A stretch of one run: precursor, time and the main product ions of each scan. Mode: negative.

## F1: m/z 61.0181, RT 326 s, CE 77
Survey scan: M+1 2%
61.0182/100

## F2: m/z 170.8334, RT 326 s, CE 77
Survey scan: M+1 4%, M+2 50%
50.9762/5, 117.1330/5, 170.8335/100

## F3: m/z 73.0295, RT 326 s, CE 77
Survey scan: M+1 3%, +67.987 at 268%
50.3260/3, 73.0297/100

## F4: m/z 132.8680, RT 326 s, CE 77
44.6507/2, 47.4692/2, 49.1157/2, 61.1247/2, 61.3741/2, 77.9640/2, 94.5054/2, 106.6370/2, 111.3954/3, 120.5883/2, 132.8681/100

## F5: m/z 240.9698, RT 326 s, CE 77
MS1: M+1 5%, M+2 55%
56.5949/16, 59.0139/100, 120.7269/12, 121.7494/11, 183.3212/13

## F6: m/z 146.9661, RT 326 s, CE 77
45.9935/4, 61.9884/100

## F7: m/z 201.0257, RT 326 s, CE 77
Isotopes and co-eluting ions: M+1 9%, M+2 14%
59.0139/100, 61.9885/5, 85.9723/2, 157.0363/5, 201.0258/8

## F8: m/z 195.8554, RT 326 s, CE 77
44.9216/2, 45.9936/4, 49.0412/2, 61.9884/100, 195.8556/4

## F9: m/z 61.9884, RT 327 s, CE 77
45.9935/6, 61.9885/100

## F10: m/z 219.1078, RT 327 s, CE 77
49.6679/8, 81.8382/8, 115.8024/7, 137.1047/100, 200.7002/7

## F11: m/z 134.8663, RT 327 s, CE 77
42.5631/2, 51.1330/2, 122.4263/2, 134.8656/100

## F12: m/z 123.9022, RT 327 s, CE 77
57.6497/7, 58.3384/7, 123.9021/100

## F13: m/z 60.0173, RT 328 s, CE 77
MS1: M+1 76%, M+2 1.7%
60.0173/100

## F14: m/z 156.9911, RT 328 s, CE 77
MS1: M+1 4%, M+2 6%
45.9602/8, 59.0139/100, 98.9125/8, 112.9222/9

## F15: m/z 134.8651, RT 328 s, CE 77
85.8822/2, 87.0918/3, 134.8658/100

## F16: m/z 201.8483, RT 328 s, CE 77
48.4946/8, 57.5705/8, 59.0140/58, 60.0170/8, 61.9885/100, 91.4603/8

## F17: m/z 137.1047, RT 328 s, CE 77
46.0016/1, 90.0956/1, 137.1048/100

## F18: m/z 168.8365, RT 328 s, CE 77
52.6674/8, 107.8640/9, 135.3382/8, 168.8364/100

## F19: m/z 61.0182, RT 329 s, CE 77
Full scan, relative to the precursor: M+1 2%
61.0182/100

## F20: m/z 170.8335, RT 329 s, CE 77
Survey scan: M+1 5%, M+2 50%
48.7352/5, 62.4220/5, 96.9967/5, 101.8219/5, 136.7619/6, 170.8337/100

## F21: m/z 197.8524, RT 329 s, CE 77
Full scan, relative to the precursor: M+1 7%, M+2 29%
45.9934/3, 61.9884/100, 62.2174/2, 197.8529/3

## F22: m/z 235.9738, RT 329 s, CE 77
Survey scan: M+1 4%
59.0139/100, 110.1931/7

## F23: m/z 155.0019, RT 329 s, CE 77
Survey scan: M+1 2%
40.9788/100, 47.0882/83, 47.8681/92, 59.8269/100

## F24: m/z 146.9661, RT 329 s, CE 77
45.9935/4, 61.9885/100

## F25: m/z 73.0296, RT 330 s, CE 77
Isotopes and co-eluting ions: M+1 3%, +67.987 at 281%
43.5221/3, 73.0296/100

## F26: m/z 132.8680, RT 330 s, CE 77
46.6883/2, 65.6003/2, 94.3000/2, 106.1359/2, 132.8681/100

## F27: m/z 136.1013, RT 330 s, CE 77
42.6451/7, 50.1358/8, 51.8849/10, 64.2676/8, 136.1007/100

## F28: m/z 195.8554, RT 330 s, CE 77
48.5231/2, 61.9885/100, 63.3783/3, 76.0667/2, 176.0303/3

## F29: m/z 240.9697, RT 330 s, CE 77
55.9991/10, 59.0140/100, 65.6241/11, 132.3934/12, 171.5053/10

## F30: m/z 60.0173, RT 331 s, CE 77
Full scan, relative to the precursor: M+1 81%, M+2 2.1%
60.0173/100

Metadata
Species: Escherichia coli
Acquired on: Thermo Orbitrap Exploris 240
Dose: 4x MIC
Material: bacterial cell pellet
Time: 0 h
Strain: clinical isolate
Title: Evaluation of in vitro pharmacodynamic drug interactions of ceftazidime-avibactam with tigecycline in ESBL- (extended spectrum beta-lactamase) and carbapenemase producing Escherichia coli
